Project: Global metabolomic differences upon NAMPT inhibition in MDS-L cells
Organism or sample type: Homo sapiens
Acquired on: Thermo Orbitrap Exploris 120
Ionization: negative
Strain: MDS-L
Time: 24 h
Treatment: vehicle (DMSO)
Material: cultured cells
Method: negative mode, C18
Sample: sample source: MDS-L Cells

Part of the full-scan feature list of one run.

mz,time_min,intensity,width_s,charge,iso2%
305.028,0.61,1.2e5,3,-,-
282.963,0.61,7.5e4,2,-,-
414.846,0.61,1.9e5,4,-,-
160.038,0.61,1.1e5,2,-,-
212.980,0.61,8.4e4,3,-,-
192.023,0.61,3.3e5,3,-,-
333.059,0.61,3.0e5,3,-,-
288.778,0.61,2.9e5,4,-,-
629.896,0.61,2.8e5,2,-,-
280.949,0.61,2.6e5,2,-,-
392.905,0.61,2.1e5,3,-,-
867.897,0.61,1.8e5,2,-,-
93.021,0.61,1.7e5,12,-,-
403.998,0.61,1.5e5,5,-,-
166.975,0.61,1.2e5,3,-,-
229.012,0.62,2.4e5,2,-,-
196.933,0.62,2.0e5,3,-,-
356.999,0.62,2.0e5,4,-,-
280.450,0.62,1.6e5,7,-,-
642.774,0.62,1.5e5,4,-,-
820.755,0.62,1.4e5,3,-,-
186.965,0.62,1.1e5,2,-,-
521.983,0.62,3.9e5,3,-,-
531.919,0.62,3.8e5,3,-,-
727.873,0.62,2.9e5,1,-,-
254.913,0.62,2.6e5,3,-,-
245.043,0.62,2.6e5,2,-,-
102.056,0.62,2.4e5,3,-,-
189.041,0.62,2.4e5,3,-,-
425.081,0.62,2.3e5,3,-,-
201.071,0.62,2.3e5,2,-,-
545.795,0.62,2.2e5,4,-,-
782.807,0.62,2.1e5,3,-,-
445.053,0.62,2.1e5,3,-,-
428.856,0.62,1.8e5,4,-,-
448.815,0.62,1.8e5,3,-,-
308.978,0.62,1.7e5,4,-,-
387.010,0.62,1.6e5,4,-,-
613.139,0.62,1.5e5,6,-,-
769.920,0.63,3.0e5,2,-,-
164.839,0.63,2.6e5,3,-,-
312.860,0.63,2.5e5,2,-,-
242.080,0.63,2.4e5,2,-,-
163.025,0.63,2.1e5,4,-,-
343.020,0.63,1.6e5,3,-,-
250.973,0.63,1.2e5,4,-,-
82.972,0.63,8.8e4,3,-,-
88.988,0.63,3.3e5,3,-,-
189.864,0.63,3.2e5,2,-,-
510.847,0.63,3.2e5,3,-,-
433.943,0.63,2.9e5,3,-,-
111.009,0.63,2.6e5,2,-,-
156.030,0.63,1.5e5,4,-,-
197.022,0.63,1.5e5,4,-,-
80.963,0.63,1.5e5,4,-,-
804.790,0.63,1.3e5,4,-,-
296.895,0.64,3.7e5,2,-,-
252.893,0.64,3.7e5,1,-,-
220.033,0.64,3.2e5,2,-,-
227.838,0.64,2.8e5,3,-,-
129.019,0.64,2.5e5,4,-,-
170.046,0.64,1.5e5,2,-,-
167.834,0.65,3.7e5,2,-,-
80.975,0.65,2.5e5,6,-,-
448.716,0.65,3.9e5,1,-,-
641.545,0.65,3.9e5,1,-,-
640.579,0.65,3.5e5,1,-,-
496.681,0.65,3.5e5,1,-,-
238.863,0.65,3.3e5,2,-,-
779.454,0.65,3.2e5,1,-,-
670.597,0.65,2.5e5,1,-,-
634.557,0.65,3.9e5,1,-,-
689.522,0.65,3.5e5,1,-,-
397.730,0.65,3.0e5,1,-,-
510.620,0.66,4.0e5,1,-,-
224.819,0.66,3.2e5,1,-,-
483.669,0.66,2.3e5,1,-,-
450.711,0.66,3.5e5,1,-,-
368.757,0.66,2.2e5,1,-,-
128.035,0.67,2.9e5,2,-,-
222.916,0.67,2.2e5,2,-,-
71.014,0.67,3.1e5,2,-,-
456.834,0.67,3.0e5,3,-,-
304.853,0.68,3.7e5,2,-,-
578.873,0.68,3.5e5,2,-,-
340.895,0.68,3.2e5,1,-,-
704.857,0.68,2.8e5,3,-,-
718.836,0.68,2.4e5,2,-,-
758.822,0.68,2.3e5,2,-,-
688.845,0.68,3.8e5,2,-,-
474.912,0.68,3.5e5,2,-,-
186.957,0.68,3.3e5,3,-,-
770.847,0.68,2.2e5,2,-,-
254.926,0.69,3.4e5,2,-,-
556.915,0.69,3.2e5,2,-,-
173.046,0.69,2.9e5,1,-,-
422.899,0.69,2.6e5,5,-,-
410.901,0.69,2.4e5,5,-,-
349.969,0.69,4.0e5,4,-,-
654.931,0.69,3.1e5,4,-,-
572.910,0.69,3.0e5,5,-,-
496.870,0.69,2.8e5,2,-,-
576.876,0.69,2.4e5,5,-,-
562.816,0.69,2.2e5,4,-,-
99.957,0.69,2.1e5,5,-,-
794.890,0.69,2.1e5,5,-,-
560.819,0.69,2.1e5,2,-,-
538.837,0.69,2.0e5,1,-,-
658.879,0.69,1.8e5,1,-,-
490.907,0.70,3.9e5,5,-,-
130.944,0.70,3.7e5,1,-,-
164.072,0.70,3.7e5,1,-,-
520.915,0.70,3.5e5,6,-,-
644.819,0.70,3.4e5,3,-,-
336.930,0.70,3.3e5,3,-,-
602.918,0.70,3.3e5,6,-,-
652.851,0.70,3.2e5,3,-,-
734.937,0.70,3.1e5,4,-,-
588.903,0.70,3.1e5,2,-,-
418.950,0.70,3.1e5,6,-,-
423.941,0.70,3.0e5,6,-,-
642.823,0.70,3.0e5,5,-,-
564.878,0.70,2.7e5,5,-,-
734.854,0.70,2.6e5,5,-,-
466.862,0.70,2.5e5,3,-,-
654.848,0.70,2.5e5,2,-,-
702.778,0.70,2.5e5,4,-,-
586.905,0.70,2.5e5,3,-,-
588.923,0.70,2.4e5,4,-,-
794.811,0.70,2.4e5,2,-,-
299.099,0.70,2.3e5,1,-,-
774.995,0.70,2.1e5,6,-,-
129.006,0.70,1.9e5,3,-,-
728.902,0.70,1.9e5,3,-,-
668.908,0.70,1.8e5,2,-,-
710.809,0.70,1.7e5,3,-,-
506.901,0.70,3.5e5,5,-,-
424.898,0.70,3.4e5,5,-,-
830.873,0.70,3.3e5,5,-,-
580.960,0.70,3.2e5,4,-,-
528.947,0.70,3.0e5,5,-,-
610.950,0.70,2.9e5,6,-,-
758.898,0.70,2.9e5,5,-,-
366.919,0.70,2.5e5,4,-,-
564.859,0.70,2.4e5,5,-,-
644.884,0.70,2.2e5,3,-,-
832.954,0.70,2.2e5,6,-,-
888.833,0.70,2.1e5,4,-,-
418.933,0.70,1.9e5,2,-,-
539.021,0.70,1.7e5,3,-,-
438.894,0.70,1.7e5,5,-,-
808.908,0.70,3.4e5,5,-,-
670.907,0.70,3.1e5,5,-,-
506.919,0.70,2.9e5,5,-,-
342.979,0.70,2.8e5,5,-,-
726.822,0.70,2.6e5,5,-,-
682.924,0.70,2.3e5,6,-,-
225.024,0.70,2.3e5,11,-,-
267.966,0.70,2.1e5,4,-,-
808.826,0.70,1.7e5,4,-,-
400.854,0.70,1.4e5,2,-,-
782.785,0.70,1.4e5,3,-,-
380.953,0.71,3.8e5,6,-,-
676.895,0.71,3.3e5,4,-,-
750.867,0.71,3.2e5,4,-,-
678.975,0.71,2.7e5,3,-,-
572.844,0.71,2.7e5,4,-,-
378.930,0.71,2.6e5,5,-,-
758.981,0.71,2.3e5,6,-,-
736.933,0.71,2.1e5,6,-,-
740.883,0.71,1.5e5,5,-,-
596.972,0.71,3.5e5,6,-,-
724.826,0.71,2.9e5,5,-,-
506.937,0.71,2.6e5,6,-,-
832.870,0.71,2.4e5,5,-,-
283.961,0.71,2.4e5,5,-,-
840.901,0.71,1.9e5,5,-,-
667.953,0.71,1.9e5,4,-,-
320.914,0.71,1.7e5,4,-,-
298.950,0.71,1.5e5,2,-,-
668.864,0.72,3.9e5,5,-,-
596.954,0.72,3.5e5,6,-,-
626.863,0.72,2.0e5,1,-,-
662.963,0.72,2.0e5,3,-,-
520.897,0.72,1.8e5,5,-,-
660.876,0.72,1.5e5,3,-,-
504.857,0.72,1.3e5,2,-,-
342.895,0.72,3.8e5,5,-,-
594.892,0.72,2.7e5,5,-,-
696.886,0.72,2.6e5,4,-,-
667.866,0.72,2.6e5,4,-,-
678.892,0.72,2.3e5,5,-,-
691.912,0.72,2.0e5,4,-,-
306.956,0.73,2.5e5,6,-,-
660.859,0.73,1.9e5,4,-,-
156.965,0.73,1.7e5,5,-,-
584.863,0.73,3.8e5,6,1,100
296.927,0.73,3.3e5,5,-,-
610.905,0.73,3.0e5,5,-,-
386.943,0.73,2.9e5,6,-,-
528.902,0.73,2.4e5,4,-,-
444.901,0.73,2.1e5,4,-,-
760.895,0.73,1.5e5,1,-,-
118.952,0.73,1.5e5,2,-,-
74.962,0.74,3.2e5,5,-,-
668.929,0.74,2.9e5,6,-,-
529.988,0.74,2.5e5,5,-,-
596.887,0.74,2.4e5,1,-,-
216.928,0.74,2.4e5,2,-,-
356.890,0.74,2.4e5,6,-,-
578.855,0.74,2.1e5,4,-,-
486.974,0.74,2.0e5,4,-,-
240.965,0.74,1.4e5,3,-,-
146.046,0.74,1.4e5,3,-,-
748.870,0.74,4.0e5,4,-,-
692.908,0.74,3.2e5,5,-,-
462.929,0.74,1.2e5,2,-,-
388.958,0.74,2.6e5,5,-,-
637.887,0.74,2.4e5,3,1,-
380.927,0.74,2.3e5,3,-,-
460.933,0.74,2.2e5,4,-,-
806.829,0.74,2.0e5,3,-,-
784.780,0.74,1.1e5,2,-,-
742.902,0.75,1.5e5,3,-,-
611.974,0.75,1.3e5,2,-,-
404.971,0.75,3.3e5,5,-,-
462.938,0.75,3.3e5,6,-,-
447.985,0.75,3.2e5,6,-,-
854.917,0.75,2.9e5,5,-,-
620.931,0.75,2.2e5,4,-,-
684.903,0.75,2.2e5,4,-,-
484.920,0.75,2.1e5,3,-,-
611.991,0.75,1.6e5,4,-,-
864.868,0.75,1.3e5,2,-,-
322.968,0.76,2.9e5,5,-,-
774.912,0.76,2.6e5,4,-,-
536.933,0.76,2.5e5,6,-,-
730.929,0.76,2.3e5,5,-,-
773.915,0.76,1.7e5,2,-,-
238.968,0.76,3.1e5,5,-,-
544.959,0.76,2.8e5,5,-,-
626.944,0.76,2.2e5,7,-,-
566.923,0.76,2.1e5,3,-,-
552.946,0.76,1.9e5,2,-,-
591.951,0.76,1.8e5,3,-,-
708.907,0.76,1.7e5,1,-,-
567.907,0.76,1.5e5,2,-,-
304.940,0.76,1.3e5,2,-,-
752.912,0.76,1.2e5,2,-,-
750.950,0.77,3.3e5,6,-,-
93.021,0.77,2.0e5,2,-,-
702.934,0.77,1.9e5,3,-,-
812.932,0.77,1.8e5,5,-,-
626.962,0.77,1.8e5,5,-,-
692.953,0.77,1.8e5,5,-,-
579.928,0.77,1.4e5,2,-,-
773.998,0.77,1.3e5,3,-,-
590.942,0.77,1.3e5,2,-,-
840.985,0.77,1.2e5,2,-,-
706.968,0.77,3.8e5,2,-,-
661.932,0.77,3.4e5,2,1,-
830.955,0.77,2.8e5,6,-,-
864.945,0.77,2.7e5,1,-,-
754.948,0.77,2.2e5,3,-,-
678.971,0.77,2.1e5,5,-,-
706.885,0.77,2.1e5,4,-,-
936.920,0.77,2.0e5,5,-,-
470.962,0.77,2.0e5,3,-,-
784.937,0.77,2.0e5,2,-,-
566.981,0.77,1.8e5,5,-,-
648.926,0.77,1.7e5,6,-,-
813.957,0.77,1.7e5,2,-,-
672.945,0.77,1.7e5,4,-,-
802.934,0.77,1.3e5,1,-,-
618.936,0.78,3.4e5,6,-,-
692.973,0.78,3.1e5,7,-,-
960.964,0.78,2.7e5,2,-,-
755.955,0.78,2.0e5,5,-,-
856.915,0.78,2.0e5,2,-,-
876.969,0.78,1.6e5,5,-,-
731.952,0.78,1.6e5,1,-,-
210.008,0.78,1.6e5,6,-,-
836.951,0.78,1.5e5,4,-,-
700.940,0.78,3.7e5,6,-,-
603.973,0.78,3.4e5,3,-,-
673.954,0.78,3.1e5,2,-,-
854.998,0.78,3.0e5,6,-,-
782.942,0.78,2.7e5,5,-,-
797.000,0.78,2.4e5,5,-,-
894.935,0.78,1.9e5,2,-,-
129.006,0.78,1.6e5,7,-,-
726.938,0.78,1.6e5,3,-,-
456.972,0.78,1.5e5,2,-,-
788.971,0.78,1.4e5,2,-,-
732.953,0.78,1.2e5,2,-,-
471.991,0.78,1.2e5,6,-,-
685.976,0.79,3.7e5,2,-,-
306.981,0.79,2.9e5,6,-,-
719.970,0.79,2.2e5,5,-,-
161.046,0.79,2.9e5,5,-,-
767.979,0.79,2.4e5,3,-,-
755.998,0.79,2.4e5,2,-,-
808.981,0.79,2.2e5,3,-,-
673.995,0.79,1.3e5,2,-,-
918.979,0.79,3.1e5,5,-,-
620.967,0.79,3.1e5,1,-,-
577.009,0.79,2.7e5,3,-,-
820.963,0.79,2.6e5,3,-,-
720.011,0.79,2.2e5,2,2,-
727.479,0.79,1.7e5,2,-,-
792.964,0.79,1.7e5,5,-,-
727.520,0.79,1.5e5,4,-,-
902.964,0.79,1.3e5,4,-,-
831.495,0.79,1.2e5,1,-,-
750.980,0.80,3.8e5,4,-,-
644.974,0.80,3.3e5,5,2,-
533.992,0.80,3.3e5,2,-,-
828.990,0.80,3.1e5,4,-,-
637.967,0.80,2.8e5,4,-,-
697.957,0.80,2.7e5,5,-,-
884.956,0.80,2.6e5,3,1,-
649.029,0.80,2.5e5,2,-,-
635.992,0.80,2.5e5,4,-,-
487.001,0.80,2.2e5,6,-,-
673.028,0.80,2.1e5,3,-,-
703.473,0.80,2.1e5,4,-,-
780.503,0.80,2.0e5,5,-,-
772.952,0.80,2.0e5,6,-,-
859.971,0.80,1.8e5,1,-,-
760.973,0.80,1.8e5,5,-,-
775.967,0.80,1.8e5,2,-,-
764.977,0.80,1.8e5,4,-,-
651.009,0.80,1.7e5,5,-,-
562.971,0.80,1.7e5,3,-,-
316.984,0.80,1.6e5,2,-,-
442.002,0.80,1.3e5,5,-,-
611.960,0.80,1.3e5,4,-,-
669.984,0.80,1.3e5,3,-,-
763.462,0.80,1.2e5,2,-,-
553.011,0.80,1.1e5,3,-,-
541.966,0.80,1.0e5,2,-,-
720.949,0.80,1.0e5,2,-,-
698.500,0.80,3.6e5,4,-,-
784.974,0.80,2.6e5,4,-,-
860.995,0.80,2.5e5,2,-,-
739.502,0.80,2.5e5,4,-,-
635.963,0.80,2.4e5,1,-,-
895.018,0.80,2.3e5,5,-,-
676.964,0.80,2.3e5,4,-,-
712.963,0.80,2.3e5,5,-,-
616.497,0.80,2.2e5,4,-,-
600.971,0.80,2.2e5,6,-,-
849.983,0.80,2.1e5,4,-,-
731.033,0.80,2.1e5,2,-,-
821.505,0.80,2.0e5,4,-,-
780.981,0.80,2.0e5,4,-,-
606.998,0.80,1.9e5,3,-,-
833.963,0.80,1.9e5,5,-,-
691.492,0.80,1.9e5,4,-,-
278.986,0.80,1.8e5,8,-,-
794.966,0.80,1.8e5,6,-,-
779.960,0.80,1.7e5,4,-,-
688.973,0.80,1.7e5,4,-,-
142.975,0.80,1.6e5,9,-,-
602.977,0.80,1.5e5,4,-,-
817.010,0.80,1.5e5,4,-,-
649.948,0.80,1.4e5,4,-,-
732.494,0.80,1.4e5,4,-,-
948.980,0.80,1.3e5,2,-,-
86.025,0.80,1.1e5,3,-,-
673.974,0.80,1.1e5,2,-,-
647.972,0.81,3.3e5,2,-,-
813.015,0.81,3.2e5,5,1,-
843.016,0.81,2.8e5,3,-,-
594.990,0.81,2.8e5,2,-,-
376.097,0.81,2.6e5,3,-,-
717.967,0.81,2.3e5,2,-,-
710.480,0.81,2.3e5,4,2,-
840.971,0.81,2.2e5,3,-,-
669.956,0.81,2.1e5,4,-,-
773.495,0.81,2.1e5,3,-,-
822.961,0.81,2.1e5,5,-,-
879.003,0.81,2.0e5,4,-,-
198.075,0.81,2.0e5,2,-,-
710.958,0.81,1.9e5,3,-,-
682.974,0.81,1.9e5,6,-,-
540.103,0.81,1.8e5,2,-,-
907.979,0.81,1.7e5,4,-,-
855.498,0.81,1.6e5,3,-,-
546.962,0.81,1.6e5,5,-,-
676.993,0.81,1.6e5,3,-,-
545.973,0.81,1.6e5,2,-,-
761.515,0.81,1.5e5,2,-,-
920.046,0.81,1.5e5,4,-,-
690.949,0.81,1.4e5,6,-,-
845.967,0.81,1.3e5,3,-,-
655.960,0.81,1.3e5,3,-,-
785.476,0.81,1.2e5,4,-,-
768.021,0.81,3.8e5,4,2,-
813.995,0.81,3.4e5,4,-,-
